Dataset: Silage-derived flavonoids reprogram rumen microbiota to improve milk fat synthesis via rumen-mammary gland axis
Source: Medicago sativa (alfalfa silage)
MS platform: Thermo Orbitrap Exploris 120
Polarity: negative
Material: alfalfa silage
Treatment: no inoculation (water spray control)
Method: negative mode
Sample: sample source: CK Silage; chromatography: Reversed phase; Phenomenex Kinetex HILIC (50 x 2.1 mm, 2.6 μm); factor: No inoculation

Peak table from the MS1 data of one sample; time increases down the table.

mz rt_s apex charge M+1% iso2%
435.0205 25 1.7e6 - - -
313.1128 25 1.7e6 - - -
158.0450 25 1.5e6 - - -
196.0717 25 1.4e6 - - -
254.9755 25 1.3e6 - - -
203.0132 25 1.2e6 - - -
323.0774 25 1.2e6 - - -
217.0820 25 1.1e6 - - -
181.0167 25 1.1e6 - - -
216.9924 25 1.1e6 - - -
204.0866 25 1.1e6 - - -
172.0607 25 9.7e5 - - -
251.0761 25 4.8e6 1 13 -
231.9664 25 2.8e6 - - -
327.0917 25 2.8e6 - - -
257.0767 25 2.6e6 - - -
231.1338 25 2.6e6 - - -
332.1186 25 2.1e6 - - -
224.0780 25 2.1e6 - - -
183.0056 25 2.0e6 - - -
201.1234 25 1.9e6 - - -
359.1178 25 1.7e6 - - -
199.0714 25 1.6e6 - - -
253.1292 25 1.4e6 - - -
150.0416 25 1.4e6 - - -
366.0522 25 1.1e6 - - -
155.0454 25 1.1e6 - - -
325.1125 25 1.1e6 - - -
265.0919 25 1.1e6 - - -
213.0162 25 9.8e5 - - -
174.0763 26 8.1e6 1 8 -
259.1287 26 5.7e6 1 15 -
291.0880 26 4.8e6 1 13 -
207.0500 26 4.3e6 - - -
348.0959 26 3.5e6 - - -
267.1450 26 3.2e6 - - -
215.1391 26 2.4e6 - - -
204.0504 26 1.2e6 - - -
130.0503 26 6.8e6 - - -
218.0659 26 4.6e6 - - -
323.0968 26 2.2e6 - - -
301.0776 26 6.1e6 1 16 -
305.1162 26 5.8e6 - - -
190.0711 26 4.4e6 - - -
335.0280 26 3.7e6 1 14 -
305.0267 26 3.6e6 - - -
244.9968 26 2.1e6 - - -
229.0192 26 1.8e6 - - -
269.0516 26 1.7e6 - - -
249.0967 26 1.7e6 - - -
142.0502 27 5.9e6 - - -
188.0554 27 3.0e6 - - -
363.0225 27 2.9e6 - - -
198.0398 27 1.2e6 - - -
234.0970 27 1.1e6 - - -
147.0292 27 7.7e6 1 7 -
306.1180 27 7.2e6 1 12 -
311.0970 27 2.9e6 - - -
188.0918 27 2.1e6 - - -
288.0112 27 1.8e6 - - -
157.0135 27 1.8e6 - - -
257.0141 27 1.8e6 - - -
205.0343 27 1.2e6 - - -
423.0437 27 1.1e6 - - -
308.9683 27 1.0e6 - - -
391.0175 27 4.9e6 1 13 -
262.1283 27 2.1e6 - - -
294.9699 27 1.4e6 - - -
250.0569 27 1.2e6 - - -
439.1077 27 1.1e6 - - -
147.0656 28 5.4e6 1 9 -
367.1227 28 1.7e6 - - -
181.0973 28 1.7e6 - - -
274.0919 28 6.4e6 1 10 -
320.1338 28 3.2e6 - - -
182.0450 28 3.0e6 - - -
340.1496 28 2.6e6 - - -
173.0447 28 1.6e6 - - -
205.0707 28 1.4e6 - - -
312.1552 28 1.3e6 - - -
211.0713 28 1.2e6 - - -
261.0776 28 1.2e6 - - -
104.0064 28 1.1e6 - - -
201.0566 28 1.9e6 - - -
297.1178 28 1.2e6 - - -
291.1073 29 7.2e6 1 12 9
149.0386 29 2.2e6 - - -
340.1860 29 1.4e6 - - -
396.1249 29 1.1e6 - - -
277.0816 29 4.3e6 1 21 -
167.0108 29 1.0e6 - - -
133.0136 30 3.6e6 - - -
177.0395 30 3.6e6 - - -
229.1546 30 2.6e6 - - -
364.0086 30 1.3e6 - - -
324.1649 30 3.6e6 - - -
223.0449 30 1.9e6 - - -
71.0135 30 2.5e6 - - -
307.0334 30 2.1e6 - - -
224.0780 30 1.9e6 - - -
